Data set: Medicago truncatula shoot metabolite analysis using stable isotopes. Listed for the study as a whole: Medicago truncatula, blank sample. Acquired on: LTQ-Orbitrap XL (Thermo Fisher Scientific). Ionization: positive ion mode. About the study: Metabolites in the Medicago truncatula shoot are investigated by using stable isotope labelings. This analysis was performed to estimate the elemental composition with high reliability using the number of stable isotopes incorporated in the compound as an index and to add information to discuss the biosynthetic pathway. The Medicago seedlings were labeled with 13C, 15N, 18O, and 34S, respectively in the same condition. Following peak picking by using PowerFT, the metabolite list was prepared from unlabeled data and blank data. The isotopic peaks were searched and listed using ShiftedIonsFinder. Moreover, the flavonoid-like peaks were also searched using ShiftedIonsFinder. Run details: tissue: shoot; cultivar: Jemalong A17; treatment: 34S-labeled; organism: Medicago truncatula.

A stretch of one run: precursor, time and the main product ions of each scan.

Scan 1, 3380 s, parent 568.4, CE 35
Ion m/z | 550.5 | 549.5 | 477.4 | 476.3 | 475.7 | 430.4 | 429.6 | 427.5 | 339.4 | 338.3 | 337.7 | 223.0 | 211.2 | 197.2
Height | 21 | 32 | 16 | 100 | 36 | 11 | 17 | 9 | 11 | 63 | 17 | 10 | 10 | 8

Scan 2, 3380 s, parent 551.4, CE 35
Ion m/z | 533.5 | 495.5 | 477.5 | 429.5 | 411.4 | 359.4 | 345.5 | 321.3 | 265.2 | 223.3 | 211.2 | 209.2 | 197.3 | 175.2
Height | 100 | 31 | 13 | 29 | 28 | 13 | 21 | 12 | 13 | 12 | 15 | 14 | 16 | 13

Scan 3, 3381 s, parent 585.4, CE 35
Ion m/z | 567.5 | 566.7 | 549.5 | 525.5 | 493.3 | 475.3 | 447.5 | 445.5 | 429.4 | 427.5 | 411.1 | 363.4 | 221.2 | 209.3
Height | 100 | 38 | 33 | 14 | 9 | 8 | 10 | 9 | 10 | 13 | 7 | 8 | 8 | 8

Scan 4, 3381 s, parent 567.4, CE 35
Ion m/z | 549.5 | 531.4 | 475.5 | 445.5 | 429.3 | 427.3 | 411.5 | 363.3 | 310.6 | 309.5 | 283.4 | 282.4 | 281.4 | 221.2
Height | 100 | 13 | 19 | 14 | 17 | 20 | 14 | 17 | 16 | 17 | 12 | 16 | 14 | 12

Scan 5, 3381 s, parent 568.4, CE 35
Ion m/z | 551.5 | 477.3 | 476.3 | 431.4 | 430.5 | 339.3 | 338.3 | 324.4 | 323.4 | 321.3 | 239.3 | 210.3 | 209.2 | 197.2
Height | 15 | 100 | 24 | 12 | 15 | 47 | 36 | 7 | 4 | 5 | 4 | 5 | 5 | 7

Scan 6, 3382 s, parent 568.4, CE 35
Ion m/z | 550.5 | 549.5 | 477.4 | 476.4 | 475.6 | 430.4 | 429.5 | 427.5 | 411.5 | 338.3 | 323.3 | 225.3 | 209.3 | 197.2
Height | 18 | 31 | 9 | 100 | 17 | 13 | 10 | 9 | 10 | 67 | 8 | 8 | 9 | 8

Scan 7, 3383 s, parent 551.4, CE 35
Ion m/z | 533.5 | 495.5 | 477.3 | 453.4 | 429.5 | 411.4 | 359.4 | 345.4 | 343.2 | 337.2 | 321.4 | 223.1 | 197.2 | 175.2
Height | 100 | 17 | 14 | 11 | 28 | 18 | 12 | 19 | 16 | 13 | 11 | 14 | 11 | 12

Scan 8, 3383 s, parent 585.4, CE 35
Ion m/z | 567.5 | 566.7 | 549.5 | 525.4 | 492.5 | 475.5 | 446.6 | 429.3 | 411.3 | 364.5 | 363.5 | 345.3 | 277.3 | 209.2
Height | 100 | 31 | 29 | 16 | 6 | 7 | 6 | 6 | 6 | 6 | 8 | 6 | 7 | 9

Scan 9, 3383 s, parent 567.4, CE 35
Ion m/z | 549.5 | 548.6 | 531.6 | 475.3 | 429.4 | 427.3 | 411.4 | 311.4 | 310.4 | 309.4 | 291.4 | 282.3 | 281.4 | 221.3
Height | 100 | 17 | 10 | 25 | 12 | 14 | 18 | 11 | 18 | 19 | 11 | 24 | 21 | 12

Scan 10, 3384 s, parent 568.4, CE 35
Ion m/z | 551.6 | 477.4 | 476.3 | 459.5 | 431.4 | 430.3 | 339.3 | 338.3 | 337.4 | 324.5 | 209.3 | 198.3 | 197.1 | 185.3
Height | 18 | 100 | 33 | 6 | 11 | 12 | 49 | 39 | 6 | 6 | 6 | 6 | 6 | 6

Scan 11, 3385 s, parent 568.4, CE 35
Ion m/z | 550.5 | 549.4 | 477.4 | 476.4 | 475.6 | 430.4 | 429.4 | 411.5 | 339.4 | 338.2 | 221.2 | 211.2 | 209.2 | 197.2
Height | 13 | 30 | 13 | 100 | 23 | 12 | 10 | 7 | 9 | 62 | 7 | 7 | 9 | 14

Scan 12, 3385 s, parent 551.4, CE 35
Ion m/z | 533.5 | 532.6 | 495.5 | 494.8 | 467.5 | 429.4 | 411.4 | 397.3 | 359.4 | 345.4 | 295.3 | 291.4 | 223.2 | 209.2
Height | 100 | 19 | 27 | 17 | 16 | 42 | 26 | 17 | 16 | 24 | 16 | 16 | 19 | 17

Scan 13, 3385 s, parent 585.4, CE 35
Ion m/z | 567.5 | 566.7 | 549.4 | 531.6 | 525.3 | 511.3 | 455.2 | 413.3 | 411.4 | 363.5 | 283.3 | 237.2 | 223.3 | 221.3
Height | 100 | 29 | 26 | 9 | 37 | 9 | 9 | 13 | 11 | 12 | 9 | 9 | 9 | 12

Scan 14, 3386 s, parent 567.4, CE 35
Ion m/z | 549.4 | 475.5 | 445.4 | 429.4 | 427.5 | 411.4 | 311.5 | 310.5 | 309.4 | 283.5 | 282.3 | 281.4 | 265.2 | 209.2
Height | 100 | 17 | 15 | 13 | 16 | 13 | 11 | 26 | 19 | 12 | 20 | 22 | 11 | 13

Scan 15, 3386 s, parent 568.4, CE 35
Ion m/z | 551.4 | 550.3 | 477.3 | 476.3 | 475.7 | 459.4 | 431.4 | 430.4 | 339.3 | 338.2 | 323.4 | 209.3 | 197.3 | 185.3
Height | 18 | 6 | 100 | 32 | 7 | 6 | 12 | 14 | 56 | 44 | 7 | 7 | 10 | 7

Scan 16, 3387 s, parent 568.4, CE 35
Ion m/z | 550.5 | 549.5 | 477.3 | 476.2 | 458.4 | 430.4 | 429.4 | 427.3 | 411.4 | 339.3 | 338.3 | 337.6 | 211.1 | 209.3
Height | 9 | 20 | 9 | 100 | 6 | 9 | 9 | 6 | 6 | 9 | 53 | 7 | 6 | 7

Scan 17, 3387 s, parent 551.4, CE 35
Ion m/z | 533.6 | 532.6 | 495.5 | 477.5 | 429.4 | 413.5 | 411.4 | 399.5 | 397.4 | 345.5 | 295.4 | 283.3 | 209.3 | 197.2
Height | 100 | 16 | 31 | 14 | 28 | 16 | 26 | 14 | 20 | 16 | 15 | 13 | 19 | 14

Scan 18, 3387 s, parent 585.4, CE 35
Ion m/z | 567.5 | 566.7 | 549.6 | 529.3 | 526.5 | 525.2 | 492.5 | 447.5 | 427.4 | 413.2 | 363.4 | 345.4 | 221.2 | 209.1
Height | 100 | 27 | 21 | 9 | 12 | 27 | 9 | 7 | 7 | 10 | 10 | 8 | 8 | 9

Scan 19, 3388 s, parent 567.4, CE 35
Ion m/z | 549.7 | 549.0 | 475.5 | 445.5 | 429.4 | 427.4 | 328.4 | 311.4 | 310.4 | 309.3 | 283.3 | 282.4 | 281.4 | 209.0
Height | 100 | 74 | 32 | 28 | 29 | 20 | 18 | 19 | 48 | 34 | 21 | 36 | 35 | 20

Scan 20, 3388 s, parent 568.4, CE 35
Ion m/z | 551.5 | 477.4 | 476.3 | 431.4 | 430.7 | 339.3 | 338.3 | 324.4 | 323.4 | 237.3 | 223.2 | 211.2 | 197.2 | 186.3
Height | 14 | 100 | 42 | 9 | 14 | 45 | 46 | 5 | 6 | 5 | 6 | 5 | 7 | 6

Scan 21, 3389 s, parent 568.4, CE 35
Ion m/z | 550.5 | 549.4 | 477.3 | 476.3 | 430.5 | 429.4 | 427.4 | 339.3 | 338.2 | 277.3 | 211.2 | 209.3 | 197.2 | 185.3
Height | 12 | 24 | 11 | 100 | 9 | 8 | 8 | 7 | 58 | 7 | 6 | 7 | 7 | 6

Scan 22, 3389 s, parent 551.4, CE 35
Ion m/z | 533.5 | 495.6 | 491.4 | 429.5 | 411.4 | 397.5 | 359.3 | 345.5 | 343.3 | 327.5 | 295.2 | 223.2 | 209.3 | 175.3
Height | 100 | 29 | 20 | 40 | 27 | 19 | 18 | 28 | 16 | 15 | 27 | 16 | 20 | 17

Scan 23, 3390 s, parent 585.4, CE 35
Ion m/z | 568.3 | 567.4 | 566.6 | 549.4 | 525.5 | 475.5 | 447.4 | 429.3 | 413.3 | 364.7 | 357.3 | 345.3 | 223.2 | 209.1
Height | 14 | 100 | 23 | 24 | 40 | 15 | 12 | 13 | 11 | 10 | 12 | 12 | 13 | 12

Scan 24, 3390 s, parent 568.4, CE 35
Ion m/z | 551.5 | 550.7 | 477.4 | 476.4 | 459.4 | 431.4 | 430.4 | 339.3 | 338.3 | 337.5 | 323.3 | 223.2 | 209.2 | 185.2
Height | 12 | 7 | 100 | 36 | 6 | 14 | 9 | 52 | 38 | 7 | 6 | 6 | 5 | 6

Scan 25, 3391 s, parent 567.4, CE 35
Ion m/z | 549.4 | 507.6 | 493.3 | 475.5 | 427.4 | 345.5 | 327.4 | 311.4 | 310.4 | 309.3 | 291.3 | 283.4 | 282.4 | 281.4
Height | 100 | 10 | 10 | 12 | 13 | 9 | 8 | 16 | 35 | 22 | 9 | 11 | 36 | 28

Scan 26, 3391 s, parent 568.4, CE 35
Ion m/z | 550.4 | 549.4 | 477.2 | 476.3 | 475.6 | 430.5 | 429.4 | 411.4 | 339.3 | 338.2 | 310.5 | 209.2 | 197.2 | 183.2
Height | 10 | 14 | 10 | 100 | 10 | 11 | 9 | 7 | 8 | 62 | 6 | 9 | 7 | 7

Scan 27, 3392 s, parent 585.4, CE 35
Ion m/z | 567.4 | 566.7 | 549.4 | 529.3 | 526.4 | 525.5 | 524.8 | 455.4 | 447.4 | 427.5 | 369.4 | 363.2 | 223.0 | 209.2
Height | 100 | 29 | 31 | 13 | 14 | 35 | 12 | 12 | 17 | 11 | 11 | 10 | 15 | 11

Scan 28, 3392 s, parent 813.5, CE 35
Ion m/z | 535.3 | 519.4
Height | 100 | 93

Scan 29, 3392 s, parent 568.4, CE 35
Ion m/z | 551.4 | 477.3 | 476.4 | 431.4 | 430.4 | 429.5 | 339.3 | 338.3 | 324.4 | 224.2 | 210.3 | 209.2 | 198.3 | 197.3
Height | 12 | 100 | 38 | 11 | 10 | 6 | 48 | 39 | 6 | 5 | 8 | 8 | 7 | 9

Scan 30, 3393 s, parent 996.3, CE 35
Ion m/z | 977.4 | 952.5 | 866.8 | 717.4 | 701.7 | 683.8 | 673.1 | 444.8 | 429.2 | 405.6 | 371.1 | 355.2 | 341.3 | 325.1
Height | 16 | 20 | 17 | 14 | 15 | 16 | 15 | 54 | 70 | 14 | 100 | 30 | 27 | 32

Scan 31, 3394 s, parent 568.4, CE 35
Ion m/z | 550.5 | 549.4 | 477.4 | 476.3 | 475.6 | 430.4 | 429.5 | 339.3 | 338.3 | 337.6 | 282.4 | 237.2 | 209.2 | 197.2
Height | 12 | 21 | 15 | 100 | 17 | 14 | 11 | 10 | 57 | 9 | 7 | 9 | 10 | 8

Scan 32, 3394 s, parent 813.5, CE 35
Ion m/z | 535.4 | 519.4
Height | 99 | 100

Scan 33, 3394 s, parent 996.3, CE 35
Ion m/z | 978.7 | 977.7 | 964.9 | 935.8 | 717.0 | 697.4 | 686.0 | 683.7 | 643.0 | 444.8 | 429.2 | 371.0 | 355.2 | 341.2
Height | 76 | 65 | 28 | 40 | 66 | 30 | 38 | 52 | 34 | 53 | 42 | 100 | 73 | 69

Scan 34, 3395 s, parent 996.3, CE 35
Ion m/z | 979.6 | 975.2 | 897.2 | 811.5 | 713.6 | 702.8 | 503.0 | 446.0 | 445.0 | 429.1 | 371.1 | 359.6 | 355.0 | 326.0
Height | 99 | 41 | 58 | 38 | 42 | 35 | 43 | 46 | 96 | 100 | 91 | 47 | 71 | 36

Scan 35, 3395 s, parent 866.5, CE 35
Ion m/z | 848.7 | 847.8 | 843.6 | 809.7 | 784.6 | 781.5 | 780.4 | 653.8 | 639.5 | 618.4 | 609.4 | 588.5 | 585.5 | 584.5
Height | 22 | 36 | 11 | 11 | 13 | 51 | 100 | 11 | 10 | 12 | 12 | 15 | 12 | 12

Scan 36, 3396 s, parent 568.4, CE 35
Ion m/z | 550.4 | 549.5 | 477.3 | 476.2 | 430.4 | 429.5 | 427.5 | 339.3 | 338.2 | 310.4 | 309.4 | 209.2 | 197.2 | 187.3
Height | 16 | 15 | 14 | 100 | 8 | 10 | 6 | 13 | 71 | 9 | 6 | 7 | 7 | 6

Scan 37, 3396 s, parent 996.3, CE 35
Ion m/z | 979.9 | 936.8 | 911.6 | 713.3 | 687.2 | 665.5 | 518.8 | 503.0 | 445.2 | 429.1 | 372.1 | 370.9 | 355.1 | 281.2
Height | 33 | 56 | 56 | 33 | 56 | 35 | 35 | 32 | 50 | 35 | 44 | 62 | 100 | 33

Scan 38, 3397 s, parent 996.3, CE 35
Ion m/z | 977.8 | 963.6 | 895.3 | 861.9 | 717.5 | 685.5 | 684.1 | 657.3 | 445.1 | 429.0 | 371.0 | 355.3 | 341.2 | 325.2
Height | 32 | 29 | 26 | 24 | 30 | 25 | 25 | 28 | 99 | 68 | 47 | 100 | 29 | 68

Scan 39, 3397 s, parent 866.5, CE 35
Ion m/z | 848.8 | 847.8 | 811.6 | 781.5 | 780.5 | 752.3 | 751.5 | 707.2 | 685.6 | 679.6 | 637.7 | 587.3 | 586.4 | 585.6
Height | 13 | 31 | 7 | 42 | 100 | 9 | 9 | 8 | 8 | 8 | 9 | 8 | 15 | 8

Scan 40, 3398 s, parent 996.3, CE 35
Ion m/z | 980.7 | 979.8 | 965.7 | 951.8 | 938.1 | 912.6 | 897.7 | 893.7 | 447.1 | 445.2 | 429.4 | 371.1 | 355.2 | 341.1
Height | 51 | 52 | 40 | 40 | 77 | 52 | 65 | 48 | 83 | 92 | 41 | 100 | 83 | 39

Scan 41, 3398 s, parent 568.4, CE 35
Ion m/z | 550.5 | 549.5 | 477.3 | 476.3 | 475.5 | 430.4 | 429.4 | 339.4 | 338.2 | 310.6 | 309.5 | 282.4 | 209.3 | 197.2
Height | 16 | 18 | 11 | 100 | 14 | 12 | 9 | 9 | 65 | 10 | 8 | 11 | 8 | 7

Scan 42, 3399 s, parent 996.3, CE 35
Ion m/z | 896.1 | 832.0 | 739.8 | 717.7 | 717.0 | 702.7 | 685.6 | 683.6 | 445.0 | 429.1 | 358.9 | 355.2 | 341.1 | 281.1
Height | 28 | 17 | 20 | 18 | 17 | 20 | 29 | 24 | 100 | 63 | 21 | 97 | 34 | 20

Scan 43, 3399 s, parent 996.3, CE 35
Ion m/z | 980.0 | 979.0 | 969.3 | 951.8 | 911.5 | 898.1 | 809.8 | 446.0 | 445.0 | 430.2 | 371.9 | 371.0 | 355.2 | 341.1
Height | 39 | 29 | 24 | 36 | 28 | 33 | 28 | 64 | 94 | 35 | 58 | 100 | 95 | 24

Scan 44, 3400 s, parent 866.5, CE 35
Ion m/z | 849.5 | 848.5 | 847.6 | 834.1 | 821.5 | 781.5 | 780.4 | 778.1 | 735.7 | 617.7 | 609.2 | 587.6 | 586.5 | 585.0
Height | 13 | 15 | 13 | 11 | 14 | 61 | 100 | 11 | 10 | 15 | 11 | 12 | 19 | 20

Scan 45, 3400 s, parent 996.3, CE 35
Ion m/z | 979.8 | 974.6 | 937.8 | 912.7 | 909.6 | 897.8 | 701.7 | 685.6 | 444.9 | 430.3 | 429.2 | 371.9 | 371.1 | 357.3
Height | 100 | 34 | 36 | 33 | 61 | 35 | 50 | 52 | 31 | 43 | 42 | 40 | 50 | 35

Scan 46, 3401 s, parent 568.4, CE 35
Ion m/z | 550.5 | 549.5 | 477.3 | 476.4 | 475.7 | 430.4 | 338.4 | 337.7 | 310.4 | 309.4 | 282.4 | 281.4 | 209.3 | 197.2
Height | 14 | 24 | 17 | 100 | 19 | 12 | 60 | 12 | 10 | 12 | 10 | 12 | 9 | 10

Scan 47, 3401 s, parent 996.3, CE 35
Ion m/z | 979.1 | 977.7 | 949.7 | 893.9 | 881.5 | 716.6 | 665.9 | 445.2 | 444.6 | 429.1 | 371.0 | 355.1 | 341.1 | 325.1
Height | 31 | 54 | 29 | 23 | 36 | 30 | 34 | 52 | 23 | 60 | 100 | 69 | 69 | 49

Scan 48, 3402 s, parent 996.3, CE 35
Ion m/z | 979.8 | 978.6 | 951.7 | 940.0 | 937.0 | 686.2 | 595.5 | 446.0 | 445.1 | 429.1 | 371.0 | 356.0 | 341.0 | 325.1
Height | 78 | 40 | 58 | 62 | 31 | 31 | 32 | 100 | 71 | 60 | 96 | 58 | 43 | 65

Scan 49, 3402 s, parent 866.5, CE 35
Ion m/z | 848.7 | 847.8 | 830.1 | 822.8 | 821.6 | 820.6 | 781.5 | 780.6 | 752.4 | 736.1 | 702.7 | 609.3 | 603.6 | 587.3
Height | 13 | 25 | 10 | 17 | 9 | 15 | 42 | 100 | 13 | 9 | 8 | 21 | 8 | 9

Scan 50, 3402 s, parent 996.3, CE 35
Ion m/z | 980.8 | 979.9 | 953.5 | 938.0 | 910.7 | 809.4 | 688.1 | 446.1 | 445.0 | 429.1 | 372.1 | 371.1 | 355.2 | 327.1
Height | 49 | 47 | 36 | 32 | 31 | 29 | 42 | 60 | 100 | 39 | 44 | 76 | 50 | 35

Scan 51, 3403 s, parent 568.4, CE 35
Ion m/z | 551.4 | 550.5 | 549.5 | 477.3 | 476.2 | 430.4 | 429.6 | 339.3 | 338.3 | 310.5 | 309.5 | 282.4 | 281.4 | 209.2
Height | 9 | 16 | 22 | 10 | 100 | 11 | 9 | 9 | 49 | 11 | 11 | 11 | 9 | 8

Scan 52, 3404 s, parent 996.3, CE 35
Ion m/z | 979.7 | 978.7 | 951.8 | 936.8 | 912.0 | 909.1 | 703.6 | 687.9 | 686.8 | 444.9 | 371.1 | 355.1 | 341.1 | 325.1
Height | 54 | 38 | 26 | 28 | 53 | 30 | 18 | 24 | 21 | 100 | 52 | 25 | 26 | 51

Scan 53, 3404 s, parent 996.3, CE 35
Ion m/z | 978.5 | 977.9 | 951.2 | 935.9 | 713.4 | 702.6 | 518.8 | 502.8 | 445.0 | 429.2 | 370.9 | 355.1 | 341.1 | 325.2
Height | 43 | 48 | 33 | 31 | 31 | 32 | 33 | 34 | 99 | 43 | 71 | 92 | 74 | 100

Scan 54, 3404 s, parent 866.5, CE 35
Ion m/z | 848.8 | 847.9 | 820.2 | 781.5 | 780.4 | 765.5 | 752.7 | 693.7 | 615.9 | 608.9 | 587.5 | 586.5 | 585.4 | 538.2
Height | 11 | 35 | 12 | 51 | 100 | 8 | 8 | 7 | 7 | 16 | 9 | 11 | 10 | 13

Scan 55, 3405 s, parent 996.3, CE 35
Ion m/z | 981.1 | 980.2 | 966.5 | 962.3 | 951.5 | 923.4 | 867.7 | 687.6 | 518.7 | 445.1 | 431.5 | 429.3 | 373.0 | 355.1
Height | 62 | 84 | 97 | 75 | 83 | 71 | 65 | 62 | 67 | 81 | 80 | 62 | 81 | 100

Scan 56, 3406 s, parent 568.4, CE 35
Ion m/z | 550.5 | 549.5 | 477.4 | 476.4 | 475.7 | 430.4 | 338.2 | 310.5 | 309.5 | 282.4 | 281.4 | 277.3 | 197.3 | 187.2
Height | 20 | 30 | 18 | 100 | 26 | 14 | 76 | 12 | 12 | 14 | 11 | 11 | 11 | 10

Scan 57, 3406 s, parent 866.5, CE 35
Ion m/z | 848.4 | 847.5 | 830.9 | 807.7 | 806.4 | 781.6 | 780.7 | 750.0 | 702.8 | 632.8 | 617.2 | 609.3 | 587.0 | 585.5
Height | 18 | 10 | 17 | 11 | 6 | 39 | 100 | 7 | 7 | 9 | 7 | 14 | 29 | 12

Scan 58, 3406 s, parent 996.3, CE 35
Ion m/z | 978.3 | 977.5 | 937.9 | 910.8 | 867.7 | 715.7 | 683.6 | 519.1 | 445.0 | 429.0 | 371.1 | 355.1 | 341.1 | 325.1
Height | 47 | 85 | 58 | 41 | 41 | 36 | 48 | 34 | 68 | 89 | 100 | 64 | 98 | 51

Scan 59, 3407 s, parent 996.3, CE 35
Ion m/z | 980.0 | 978.8 | 951.2 | 936.9 | 609.8 | 445.0 | 430.1 | 429.1 | 372.0 | 371.1 | 355.0 | 342.3 | 341.2 | 325.1
Height | 54 | 49 | 50 | 31 | 38 | 62 | 34 | 73 | 55 | 89 | 100 | 33 | 56 | 41

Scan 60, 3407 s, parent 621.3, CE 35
Ion m/z | 593.4 | 589.3 | 562.4 | 561.4 | 533.4
Height | 27 | 11 | 11 | 100 | 5

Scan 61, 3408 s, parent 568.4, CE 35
Ion m/z | 550.4 | 549.3 | 477.4 | 476.3 | 475.7 | 430.4 | 339.4 | 338.3 | 337.6 | 310.5 | 309.6 | 282.4 | 281.4 | 209.2
Height | 21 | 41 | 16 | 100 | 24 | 14 | 14 | 69 | 11 | 12 | 11 | 12 | 12 | 13

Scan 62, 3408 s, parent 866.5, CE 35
Ion m/z | 848.8 | 847.9 | 807.8 | 802.5 | 781.5 | 780.6 | 765.8 | 761.6 | 731.4 | 636.6 | 633.6 | 618.3 | 601.4 | 586.6
Height | 8 | 12 | 13 | 10 | 59 | 100 | 9 | 8 | 12 | 8 | 18 | 8 | 7 | 15

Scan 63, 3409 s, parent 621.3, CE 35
Ion m/z | 593.4 | 589.4 | 562.4 | 561.4 | 533.4
Height | 27 | 12 | 9 | 100 | 7

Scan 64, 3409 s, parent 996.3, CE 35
Ion m/z | 977.9 | 950.6 | 937.6 | 910.3 | 865.9 | 702.6 | 701.7 | 685.7 | 667.6 | 445.0 | 429.1 | 370.9 | 355.2 | 325.1
Height | 77 | 37 | 41 | 38 | 37 | 34 | 46 | 42 | 42 | 60 | 100 | 93 | 75 | 41

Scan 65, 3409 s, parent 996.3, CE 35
Ion m/z | 979.7 | 978.8 | 975.2 | 939.8 | 936.6 | 718.3 | 713.4 | 685.7 | 446.0 | 445.0 | 430.0 | 371.1 | 355.2 | 339.5
Height | 47 | 41 | 28 | 27 | 55 | 28 | 31 | 32 | 35 | 100 | 25 | 31 | 39 | 26

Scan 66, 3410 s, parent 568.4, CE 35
Ion m/z | 550.5 | 549.5 | 476.3 | 475.5 | 430.3 | 429.4 | 338.4 | 337.5 | 310.4 | 309.4 | 283.3 | 282.5 | 281.4 | 209.3
Height | 26 | 41 | 100 | 17 | 13 | 11 | 68 | 10 | 14 | 11 | 10 | 14 | 11 | 10

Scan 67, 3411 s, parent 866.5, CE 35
Ion m/z | 866.5 | 848.7 | 847.6 | 821.4 | 820.5 | 805.7 | 781.5 | 780.5 | 779.8 | 609.6 | 593.2 | 586.2 | 559.6 | 532.5
Height | 14 | 11 | 26 | 15 | 9 | 27 | 68 | 100 | 14 | 9 | 16 | 17 | 9 | 9

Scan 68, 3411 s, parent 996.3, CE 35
Ion m/z | 977.9 | 910.0 | 827.4 | 701.3 | 697.3 | 685.4 | 684.5 | 683.5 | 667.4 | 445.1 | 429.0 | 371.1 | 355.0 | 341.2
Height | 48 | 38 | 34 | 43 | 29 | 39 | 28 | 61 | 39 | 76 | 58 | 100 | 69 | 39

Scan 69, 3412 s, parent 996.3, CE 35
Ion m/z | 974.6 | 951.9 | 936.9 | 928.3 | 912.5 | 911.4 | 909.7 | 860.5 | 718.1 | 683.6 | 604.5 | 429.2 | 355.1 | 342.1
Height | 71 | 59 | 46 | 44 | 48 | 100 | 50 | 38 | 45 | 45 | 47 | 40 | 70 | 44

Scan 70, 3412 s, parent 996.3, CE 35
Ion m/z | 979.8 | 951.8 | 951.1 | 930.4 | 929.3 | 913.5 | 912.6 | 898.8 | 897.8 | 861.4 | 713.3 | 701.7 | 687.6 | 685.6
Height | 21 | 24 | 20 | 63 | 100 | 24 | 34 | 10 | 10 | 28 | 14 | 10 | 9 | 10

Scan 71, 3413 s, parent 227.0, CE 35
Ion m/z | 205.8 | 187.1 | 185.0 | 158.9 | 90.9
Height | 4 | 8 | 6 | 100 | 10

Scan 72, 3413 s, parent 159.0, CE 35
Ion m/z | 138.3 | 90.9
Height | 6 | 100

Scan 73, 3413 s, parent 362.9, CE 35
Ion m/z | 341.7 | 232.7 | 227.1 | 215.0
Height | 7 | 6 | 7 | 100

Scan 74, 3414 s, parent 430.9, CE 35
Ion m/z | 421.6 | 420.5 | 418.5 | 412.1 | 410.4 | 409.8 | 408.4 | 407.4 | 384.9 | 375.4 | 349.3 | 300.2 | 282.9 | 193.1
Height | 15 | 8 | 9 | 5 | 6 | 10 | 13 | 100 | 27 | 13 | 6 | 12 | 99 | 5

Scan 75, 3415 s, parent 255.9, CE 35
Ion m/z | 232.8 | 215.0
Height | 5 | 100

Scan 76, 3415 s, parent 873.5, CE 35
Ion m/z | 855.4 | 729.5 | 635.3 | 617.4 | 611.4 | 593.3 | 561.3 | 543.3 | 519.4 | 455.4 | 431.3 | 375.4 | 319.3 | 281.1
Height | 35 | 54 | 25 | 23 | 20 | 38 | 33 | 69 | 32 | 64 | 19 | 33 | 100 | 18

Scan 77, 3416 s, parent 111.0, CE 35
Ion m/z | 99.3 | 90.6
Height | 45 | 100

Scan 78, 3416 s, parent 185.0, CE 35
Ion m/z | 185.2 | 176.1 | 143.9 | 141.0
Height | 4 | 5 | 100 | 86

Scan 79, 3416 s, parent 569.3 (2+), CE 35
Ion m/z | 430.4
Height | 100

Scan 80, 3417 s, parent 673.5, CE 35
Ion m/z | 575.5
Height | 100

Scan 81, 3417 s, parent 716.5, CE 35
Ion m/z | 575.6
Height | 100

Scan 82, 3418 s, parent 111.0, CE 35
Ion m/z | 99.4 | 90.5
Height | 67 | 100

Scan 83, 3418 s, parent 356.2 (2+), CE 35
Ion m/z | 655.4 | 641.5 | 629.4 | 615.4 | 601.3 | 587.3 | 573.3 | 431.3 | 335.2 | 328.2 | 321.3 | 315.1 | 314.4 | 308.3
Height | 44 | 25 | 34 | 62 | 44 | 22 | 14 | 14 | 38 | 100 | 52 | 44 | 34 | 18

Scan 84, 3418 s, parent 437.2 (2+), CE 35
Ion m/z | 611.4 | 575.5 | 414.0 | 316.9 | 309.3 | 299.1 | 281.2
Height | 6 | 91 | 6 | 32 | 5 | 100 | 16

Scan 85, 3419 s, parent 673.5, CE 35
Ion m/z | 575.5
Height | 100

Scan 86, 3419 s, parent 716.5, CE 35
Ion m/z | 575.5
Height | 100

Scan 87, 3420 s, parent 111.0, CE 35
Ion m/z | 99.4 | 90.5
Height | 71 | 100

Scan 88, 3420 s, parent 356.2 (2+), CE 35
Ion m/z | 655.5 | 641.4 | 629.3 | 615.4 | 601.4 | 587.5 | 431.2 | 337.9 | 335.2 | 328.2 | 321.3 | 315.2 | 314.5 | 308.2
Height | 38 | 24 | 38 | 63 | 58 | 33 | 25 | 22 | 52 | 100 | 43 | 34 | 58 | 22
